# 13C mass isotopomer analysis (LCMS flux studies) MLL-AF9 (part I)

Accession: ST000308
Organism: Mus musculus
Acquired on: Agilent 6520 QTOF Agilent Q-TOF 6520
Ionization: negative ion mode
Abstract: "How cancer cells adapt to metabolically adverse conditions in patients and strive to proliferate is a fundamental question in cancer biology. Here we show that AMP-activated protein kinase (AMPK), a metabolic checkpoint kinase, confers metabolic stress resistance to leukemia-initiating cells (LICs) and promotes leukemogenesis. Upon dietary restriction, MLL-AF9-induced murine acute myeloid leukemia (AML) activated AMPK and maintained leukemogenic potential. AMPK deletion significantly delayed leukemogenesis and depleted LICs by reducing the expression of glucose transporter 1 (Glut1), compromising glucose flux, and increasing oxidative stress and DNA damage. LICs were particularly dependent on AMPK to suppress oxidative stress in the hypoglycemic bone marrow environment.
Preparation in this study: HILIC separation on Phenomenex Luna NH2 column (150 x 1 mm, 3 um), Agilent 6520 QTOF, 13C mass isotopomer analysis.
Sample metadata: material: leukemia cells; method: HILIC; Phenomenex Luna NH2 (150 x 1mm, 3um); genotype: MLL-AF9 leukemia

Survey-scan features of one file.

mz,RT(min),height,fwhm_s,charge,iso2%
380.902,16.16,1.6e3,9,1,25
214.912,16.16,1.2e3,23,-,-
345.087,16.18,3.8e3,24,-,-
136.935,16.18,1.8e3,34,-,-
311.911,16.19,1.5e3,23,-,-
272.088,16.21,5.6e3,10,1,-
649.095,16.21,4.4e3,9,1,22
304.061,16.21,3.0e3,13,-,-
288.067,16.21,1.5e3,21,-,-
655.107,16.21,1.5e3,11,-,-
173.956,16.21,1.4e3,37,-,-
671.076,16.21,1.3e3,8,-,-
210.931,16.23,2.6e3,20,-,-
554.122,16.23,2.3e3,10,1,-
578.237,16.24,1.6e3,6,2,-
232.923,16.26,5.3e3,35,-,-
1157.478,16.26,2.2e3,5,1,-
421.103,16.26,1.8e3,8,-,-
136.932,16.28,2.0e3,9,-,-
291.082,16.29,3.5e3,29,-,-
260.914,16.31,1.9e3,9,-,-
873.194,16.31,1.5e3,7,1,-
263.004,16.33,5.6e3,24,1,10
291.078,16.33,3.3e3,11,-,-
278.919,16.33,1.6e3,11,-,-
235.913,16.34,3.3e3,19,-,-
354.850,16.34,1.7e3,16,-,-
446.008,16.34,1.4e3,13,-,-
311.167,16.34,1.3e3,24,-,-
432.824,16.34,1.3e3,12,-,-
436.808,16.36,3.9e3,12,-,-
316.880,16.36,3.0e3,6,-,-
714.212,16.36,2.1e3,25,-,-
435.813,16.36,1.5e3,12,-,-
295.878,16.36,1.4e3,17,-,-
264.004,16.36,1.3e3,11,-,-
330.904,16.38,5.3e3,12,-,-
232.914,16.38,4.9e3,7,-,-
454.818,16.38,3.0e3,11,-,-
678.236,16.38,2.4e3,22,-,-
297.869,16.38,2.2e3,13,-,-
237.903,16.38,1.5e3,16,-,-
452.824,16.38,1.5e3,13,-,-
238.900,16.38,1.4e3,10,-,-
408.878,16.38,1.4e3,14,-,-
278.859,16.38,1.3e3,11,-,-
255.913,16.38,1.3e3,15,-,-
372.857,16.39,3.1e3,20,1,-
336.889,16.39,3.0e3,19,1,100
298.866,16.39,1.9e3,13,-,-
512.792,16.39,1.8e3,9,1,-
494.785,16.39,1.6e3,11,-,-
450.835,16.39,1.6e3,17,-,-
253.923,16.39,1.6e3,15,-,-
274.879,16.39,1.5e3,11,-,-
358.877,16.39,1.4e3,12,-,-
352.856,16.39,1.4e3,10,-,-
121.030,16.39,1.2e3,19,-,-
156.934,16.41,5.4e3,20,-,-
96.969,16.41,4.7e3,20,-,-
392.857,16.41,4.1e3,14,-,-
175.946,16.41,2.8e3,22,-,-
316.876,16.41,2.8e3,8,-,-
234.008,16.41,2.7e3,12,-,-
315.880,16.41,2.7e3,14,-,-
514.782,16.41,2.6e3,11,-,-
190.019,16.41,1.7e3,9,-,-
390.867,16.43,3.6e3,15,-,-
217.002,16.43,3.2e3,93,-,-
135.894,16.43,2.8e3,20,-,-
291.028,16.43,1.7e3,13,-,-
194.905,16.44,4.8e3,24,-,-
78.959,16.44,2.8e3,20,-,-
112.040,16.44,2.1e3,12,-,-
158.925,16.44,1.7e3,10,-,-
178.884,16.44,1.6e3,10,-,-
776.210,16.44,1.6e3,18,-,-
196.900,16.44,1.4e3,15,-,-
158.928,16.46,1.6e3,15,-,-
154.937,16.48,5.6e3,16,-,-
352.859,16.48,1.5e3,9,-,-
170.898,16.48,1.4e3,20,-,-
558.063,16.49,4.3e3,25,-,-
132.898,16.49,1.5e3,12,-,-
205.035,16.51,2.1e3,21,-,-
291.032,16.51,2.0e3,18,-,-
991.090,16.51,1.9e3,9,-,-
286.909,16.51,1.3e3,7,-,-
826.745,16.51,1.2e3,8,-,-
992.087,16.53,4.0e3,9,-,-
826.072,16.53,3.3e3,5,-,-
825.907,16.53,2.4e3,8,3,-
826.407,16.53,1.9e3,9,-,-
832.064,16.53,1.6e3,4,3,-
313.899,16.53,1.4e3,10,-,-
995.887,16.54,1.6e3,11,-,-
195.811,16.56,1.2e3,13,-,-
233.923,16.63,1.2e3,27,-,-
360.139,16.64,3.7e3,11,-,-
243.062,16.64,2.8e3,8,-,-
346.121,16.64,2.2e3,10,-,-
300.040,16.64,1.9e3,10,-,-
143.110,16.64,1.4e3,8,-,-
304.075,16.64,1.4e3,6,-,-
361.134,16.64,1.3e3,10,-,-
170.899,16.64,1.2e3,20,-,-
185.055,16.66,2.1e3,10,-,-
194.940,16.66,1.6e3,8,-,-
146.045,16.66,1.3e3,12,-,-
113.034,16.68,3.7e3,8,-,-
379.548,16.68,2.4e3,8,-,-
380.048,16.69,2.3e3,10,-,-
133.015,16.69,1.9e3,15,-,-
132.030,16.71,4.4e3,9,-,-
318.093,16.71,2.1e3,16,-,-
458.059,16.71,1.4e3,8,-,-
489.270,16.71,1.3e3,20,-,-
154.942,16.73,5.0e3,18,-,-
304.080,16.73,1.8e3,8,-,-
440.026,16.76,4.1e3,9,1,-
443.127,16.76,2.3e3,8,1,-
384.032,16.76,2.1e3,6,-,-
286.912,16.76,1.7e3,16,-,-
482.007,16.76,1.6e3,9,-,-
168.039,16.76,1.5e3,16,-,-
271.151,16.76,1.5e3,11,-,-
400.006,16.76,1.4e3,11,-,-
420.007,16.78,2.6e3,9,1,51
405.157,16.78,1.9e3,16,-,-
435.982,16.78,1.9e3,10,-,-
365.057,16.78,1.7e3,9,-,-
331.920,16.78,1.4e3,12,-,-
155.044,16.78,1.3e3,6,-,-
246.060,16.79,1.9e3,8,-,-
262.055,16.83,1.6e3,5,-,-
198.952,16.83,1.3e3,18,-,-
372.970,16.84,4.9e3,15,-,-
371.973,16.84,1.4e3,14,-,-
781.325,16.84,1.3e3,9,2,-
635.250,16.86,1.7e3,37,-,-
67.020,16.86,1.7e3,9,-,-
299.001,16.88,1.9e3,11,-,-
85.030,16.89,5.8e3,9,-,-
195.032,16.89,4.3e3,13,-,-
131.024,16.89,2.3e3,11,-,-
299.005,16.89,2.3e3,7,-,-
86.033,16.89,1.6e3,10,-,-
374.974,16.89,1.5e3,15,-,-
194.028,16.91,5.2e3,12,-,-
87.009,16.91,4.9e3,11,-,-
425.092,16.91,3.8e3,11,1,-
130.023,16.91,3.1e3,10,-,-
410.084,16.91,3.0e3,11,-,-
154.996,16.91,2.9e3,12,-,-
328.056,16.91,1.2e3,50,-,-
175.039,16.93,4.4e3,11,-,-
350.049,16.96,3.2e3,8,-,-
351.052,16.98,3.4e3,7,-,-
157.124,16.98,2.5e3,14,-,-
136.936,16.98,1.9e3,5,-,-
425.017,16.98,1.4e3,8,-,-
384.994,16.98,1.3e3,10,-,-
351.054,16.99,3.0e3,10,-,-
353.005,16.99,2.2e3,7,-,-
175.041,17.01,4.2e3,9,-,-
263.004,17.01,1.4e3,44,-,-
635.248,17.04,2.3e3,77,-,-
405.156,17.04,1.5e3,55,-,-
404.131,17.04,1.4e3,9,-,-
160.043,17.06,5.3e3,9,1,-
230.012,17.06,3.3e3,8,-,-
274.052,17.06,2.7e3,16,-,-
307.994,17.06,1.5e3,10,-,-
285.097,17.06,1.2e3,54,-,-
249.032,17.08,5.7e3,59,-,-
324.020,17.08,2.7e3,9,-,-
685.202,17.08,2.1e3,11,1,22
327.034,17.08,1.7e3,4,-,-
100.040,17.08,1.3e3,9,-,-
324.023,17.09,3.5e3,9,-,-
272.089,17.09,1.5e3,8,-,-
436.104,17.11,1.5e3,10,-,-
519.109,17.13,3.0e3,58,-,-
136.935,17.13,1.7e3,16,-,-
189.040,17.14,2.6e3,9,-,-
260.918,17.16,3.4e3,19,-,-
389.121,17.16,1.7e3,46,-,-
157.011,17.16,1.4e3,8,-,-
290.967,17.16,1.4e3,8,-,-
621.035,17.18,4.4e3,12,1,14
329.092,17.18,1.8e3,21,-,-
452.096,17.18,1.4e3,12,1,-
276.049,17.18,1.4e3,86,-,-
234.918,17.19,2.1e3,27,-,-
330.081,17.19,1.6e3,25,-,-
444.238,17.19,1.4e3,27,-,-
424.100,17.19,1.3e3,25,-,-
664.325,17.19,1.2e3,24,-,-
345.089,17.21,4.0e3,280,-,-
521.112,17.21,1.7e3,43,-,-
517.264,17.21,1.7e3,17,-,-
136.891,17.21,1.5e3,56,-,-
443.130,17.23,3.6e3,58,-,-
519.263,17.23,1.3e3,28,-,-
271.998,17.28,3.4e3,10,-,-
601.004,17.28,1.4e3,9,-,-
272.088,17.28,1.4e3,23,-,-
502.255,17.28,1.3e3,75,-,-
402.994,17.29,2.9e3,12,-,-
616.981,17.29,2.9e3,8,1,-
248.041,17.31,1.4e3,8,-,-
415.176,17.31,1.3e3,84,-,-
460.228,17.31,1.3e3,24,-,-
780.022,17.33,2.4e3,7,1,-
141.016,17.33,1.8e3,98,-,-
764.049,17.33,1.7e3,9,1,-
997.017,17.33,1.6e3,5,-,-
458.220,17.33,1.5e3,79,-,-
705.992,17.33,1.5e3,7,-,-
295.999,17.33,1.4e3,5,-,-
444.132,17.33,1.3e3,52,-,-
235.180,17.34,1.6e3,137,-,-
446.230,17.34,1.2e3,41,-,-
331.103,17.36,2.9e3,85,-,-
517.272,17.36,1.7e3,11,-,-
488.266,17.36,1.4e3,14,-,-
117.018,17.36,1.4e3,9,-,-
271.155,17.38,2.2e3,31,-,-
558.062,17.38,1.4e3,63,-,-
198.954,17.38,1.3e3,20,-,-
451.305,17.39,1.6e3,14,-,-
474.227,17.39,1.3e3,35,-,-
171.137,17.39,1.3e3,114,-,-
327.031,17.41,1.8e3,19,-,-
372.134,17.43,1.4e3,24,-,-
330.077,17.43,1.4e3,9,-,-
214.913,17.43,1.4e3,33,-,-
499.280,17.43,1.3e3,9,-,-
329.092,17.44,2.1e3,85,-,-
358.155,17.44,1.9e3,98,-,-
288.067,17.44,1.4e3,39,-,-
346.077,17.44,1.3e3,26,-,-
637.256,17.44,1.3e3,10,-,-
311.911,17.44,1.3e3,37,-,-
513.294,17.46,2.5e3,30,-,-
136.933,17.46,1.8e3,8,-,-
488.259,17.46,1.4e3,8,-,-
325.031,17.48,3.6e3,141,-,-
152.985,17.48,2.7e3,9,-,-
437.290,17.48,1.4e3,8,-,-
173.003,17.49,2.6e3,7,-,-
333.105,17.49,1.4e3,86,-,-
248.039,17.49,1.4e3,8,-,-
129.018,17.51,3.9e3,9,-,-
184.984,17.51,3.3e3,8,-,-
501.264,17.51,2.0e3,55,-,-
186.990,17.51,1.8e3,9,-,-
85.029,17.51,1.5e3,9,-,-
372.134,17.53,1.2e3,56,-,-
505.269,17.54,1.3e3,35,-,-
479.298,17.56,1.8e3,15,1,-
613.301,17.58,1.3e3,10,1,-
317.100,17.59,1.6e3,9,-,-
261.053,17.59,1.5e3,15,-,-
374.144,17.59,1.5e3,55,-,-
214.912,17.59,1.4e3,31,-,-
529.287,17.61,2.3e3,64,-,-
486.247,17.61,1.9e3,24,-,-
327.035,17.61,1.7e3,10,-,-
401.022,17.64,1.8e3,14,-,-
232.924,17.66,4.3e3,4,-,-
283.262,17.66,2.0e3,37,1,-
330.081,17.66,1.6e3,25,-,-
386.014,17.66,1.3e3,10,-,-
119.034,17.68,3.8e3,59,-,-
261.055,17.68,1.5e3,20,-,-
423.095,17.68,1.4e3,37,-,-
475.940,17.69,3.5e3,9,1,48
439.965,17.69,2.4e3,8,-,-
531.284,17.69,1.6e3,68,-,-
513.899,17.69,1.5e3,8,-,-
471.255,17.69,1.5e3,102,-,-
431.176,17.69,1.3e3,46,-,-
404.013,17.69,1.2e3,7,-,-
170.996,17.73,4.0e3,10,-,-
503.269,17.73,2.5e3,7,-,-
501.262,17.73,2.3e3,43,-,-
617.242,17.73,2.1e3,8,-,-
313.908,17.73,1.5e3,52,-,-
248.042,17.74,1.5e3,73,-,-
78.958,17.74,1.3e3,8,-,-
246.969,17.74,1.2e3,9,-,-
460.230,17.74,1.2e3,10,-,-
440.130,17.76,5.3e3,9,-,-
314.904,17.76,2.2e3,59,-,-
460.223,17.79,1.3e3,11,-,-
210.931,17.81,1.8e3,68,-,-
719.055,17.83,2.7e3,11,-,-
718.801,17.83,2.2e3,10,2,-
489.274,17.84,2.4e3,151,-,-
958.742,17.84,1.5e3,11,3,-
476.924,17.86,2.7e3,10,-,-
460.953,17.86,1.2e3,10,-,-
514.881,17.88,2.9e3,10,1,58
323.029,17.88,2.0e3,12,-,-
498.907,17.88,1.7e3,10,-,-
304.062,17.88,1.6e3,67,-,-
424.976,17.89,3.3e3,10,-,-
480.970,17.89,2.7e3,10,1,-
406.002,17.89,1.9e3,8,-,-
478.922,17.89,1.6e3,10,-,-
389.125,17.89,1.3e3,11,-,-
407.009,17.89,1.3e3,12,-,-
406.005,17.91,2.2e3,12,-,-
390.127,17.91,1.6e3,65,-,-
384.985,17.91,1.2e3,8,-,-
595.867,17.94,2.0e3,11,-,-
830.020,17.94,1.3e3,8,-,-
272.089,17.94,1.3e3,34,-,-
853.050,17.96,4.4e3,7,1,11
891.005,17.96,2.4e3,8,1,28
347.081,17.96,2.3e3,13,-,-
561.953,17.96,1.5e3,9,1,-
966.922,17.96,1.4e3,7,-,-
505.979,17.96,1.2e3,13,-,-
158.924,17.98,3.4e3,12,-,-
408.010,17.98,3.2e3,10,-,-
430.033,17.98,2.8e3,10,-,-
523.935,17.98,2.6e3,11,-,-
613.839,17.98,2.1e3,11,1,-
541.948,17.98,1.8e3,8,1,-
597.866,17.98,1.6e3,10,-,-
928.958,17.98,1.5e3,7,1,31
521.934,17.99,5.4e3,11,-,-
383.998,17.99,2.4e3,9,-,-
611.841,18.01,2.3e3,9,-,-
831.357,18.01,1.3e3,11,-,-
830.356,18.03,2.4e3,10,3,-
327.034,18.03,1.2e3,4,-,-
474.228,18.04,1.3e3,39,-,-
529.287,18.06,2.3e3,186,-,-
207.068,18.06,2.0e3,246,-,-
531.285,18.06,1.4e3,30,-,-
487.280,18.08,3.9e3,297,-,-
472.248,18.08,2.5e3,241,-,-
444.236,18.08,1.9e3,89,-,-
389.121,18.08,1.8e3,38,-,-
488.270,18.09,1.7e3,79,-,-
255.232,18.11,2.3e3,49,1,-
197.807,18.11,1.9e3,530,-,-
527.276,18.11,1.5e3,145,-,-
460.225,18.11,1.2e3,19,-,-
517.270,18.13,1.7e3,130,-,-
210.933,18.13,1.6e3,16,-,-
288.067,18.13,1.5e3,49,-,-
422.105,18.13,1.3e3,22,-,-
347.088,18.14,1.7e3,12,-,-
533.174,18.14,1.5e3,8,-,-
261.053,18.14,1.2e3,11,-,-
274.051,18.16,2.9e3,58,-,-
635.248,18.18,2.2e3,165,-,-
112.896,18.18,1.7e3,39,-,-
442.130,18.23,1.8e3,20,-,-
271.156,18.26,1.9e3,61,-,-
440.870,18.26,1.3e3,35,-,-
315.112,18.26,1.2e3,39,-,-
210.930,18.28,1.6e3,11,-,-
294.993,18.29,1.6e3,26,-,-
327.031,18.29,1.4e3,6,-,-
380.905,18.31,2.4e3,35,1,23
311.910,18.31,1.4e3,41,-,-
307.078,18.33,2.1e3,29,-,-
329.921,18.36,2.2e3,44,-,-
234.920,18.36,1.3e3,32,-,-
423.090,18.36,1.3e3,6,-,-
347.090,18.38,1.8e3,25,-,-
312.907,18.39,5.0e3,53,-,-
210.934,18.39,1.9e3,7,-,-
207.066,18.41,1.7e3,15,-,-
442.132,18.41,1.5e3,13,-,-
445.227,18.41,1.3e3,22,-,-
330.080,18.43,1.7e3,35,-,-
235.179,18.44,1.3e3,43,-,-
458.219,18.44,1.3e3,21,-,-
195.032,18.46,1.5e3,52,-,-
261.054,18.48,1.4e3,24,-,-
260.918,18.49,4.0e3,42,-,-
690.166,18.49,1.3e3,116,-,-
195.809,18.53,1.4e3,128,-,-
513.295,18.54,2.9e3,212,-,-
360.141,18.54,1.4e3,32,-,-
431.172,18.54,1.4e3,8,-,-
460.231,18.56,1.4e3,34,-,-
486.248,18.58,2.0e3,176,-,-
672.227,18.58,1.5e3,6,-,-
502.252,18.58,1.4e3,27,-,-
422.108,18.58,1.3e3,32,-,-
406.953,18.59,1.3e3,9,-,-
577.991,18.59,1.3e3,9,-,-
402.010,18.61,2.5e3,10,-,-
